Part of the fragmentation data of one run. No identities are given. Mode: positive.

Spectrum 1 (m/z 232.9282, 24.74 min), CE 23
moz:114.0995 I:480
moz:136.9820 I:468
moz:143.8676 I:420
moz:175.8020 I:459
moz:202.0658 I:999

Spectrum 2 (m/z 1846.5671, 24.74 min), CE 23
moz:156.9016 I:931
moz:175.9972 I:914
moz:247.6477 I:936
moz:314.1893 I:919
moz:354.0274 I:907
moz:396.6779 I:958
moz:473.5752 I:939
moz:547.6586 I:940
moz:852.7805 I:999
moz:1081.6237 I:984

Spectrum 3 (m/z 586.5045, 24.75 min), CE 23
moz:222.8646 I:937
moz:410.0855 I:997
moz:416.4306 I:807
moz:445.0430 I:888
moz:454.5536 I:999
moz:472.9816 I:872

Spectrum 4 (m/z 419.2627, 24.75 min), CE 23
moz:54.8942 I:815
moz:97.1284 I:848
moz:252.3150 I:802
moz:282.9049 I:999
moz:287.7453 I:931
moz:348.8580 I:762
moz:350.8922 I:915
moz:367.2635 I:884

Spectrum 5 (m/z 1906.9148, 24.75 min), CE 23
moz:300.3130 I:957
moz:328.1200 I:999
moz:997.2690 I:972

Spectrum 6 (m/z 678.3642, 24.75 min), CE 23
moz:87.0032 I:793
moz:209.1745 I:878
moz:430.3160 I:999
moz:574.0425 I:844
moz:590.6609 I:864
moz:635.9889 I:823
moz:664.1216 I:886

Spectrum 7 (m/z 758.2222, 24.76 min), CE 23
moz:80.9476 I:68
moz:98.9472 I:59
moz:149.0446 I:132
moz:221.0849 I:79
moz:225.0420 I:70
moz:239.0957 I:301
moz:281.0506 I:387
moz:299.0616 I:999
moz:355.0699 I:418
moz:359.0294 I:376
moz:415.0362 I:485
moz:429.0889 I:598
moz:503.1074 I:552
moz:685.8295 I:83

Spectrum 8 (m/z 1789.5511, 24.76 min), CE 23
moz:181.9715 I:860
moz:251.7361 I:875
moz:387.3260 I:999
moz:523.7891 I:946
moz:646.8251 I:772

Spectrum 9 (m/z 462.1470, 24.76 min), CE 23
moz:54.0001 I:867
moz:68.9749 I:915
moz:157.0200 I:957
moz:235.8719 I:796
moz:307.2573 I:999
moz:440.0233 I:897

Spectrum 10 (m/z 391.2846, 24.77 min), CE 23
moz:51.0107 I:902
moz:82.3431 I:801
moz:88.0423 I:918
moz:92.3348 I:803
moz:92.6216 I:969
moz:121.5913 I:915
moz:133.7897 I:999
moz:172.3371 I:921
moz:225.1789 I:962

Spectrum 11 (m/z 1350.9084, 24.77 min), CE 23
moz:272.1776 I:949
moz:447.7159 I:866
moz:1201.1442 I:830
moz:1210.4506 I:849
moz:1312.2168 I:999

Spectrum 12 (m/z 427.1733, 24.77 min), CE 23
moz:70.9719 I:177
moz:71.0425 I:160
moz:80.9525 I:174
moz:100.0584 I:170
moz:113.0275 I:165
moz:293.7580 I:173
moz:298.0181 I:228
moz:372.1982 I:170
moz:427.1723 I:999

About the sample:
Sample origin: Homo sapiens
Acquired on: Thermo Orbitrap Exploris 240
Strain: HFF-hTERT fibroblasts
Treatment: HCMV infection (TB40/E-GFP)
Time: 72 hours post infection
Material: cultured fibroblast cells
Sample: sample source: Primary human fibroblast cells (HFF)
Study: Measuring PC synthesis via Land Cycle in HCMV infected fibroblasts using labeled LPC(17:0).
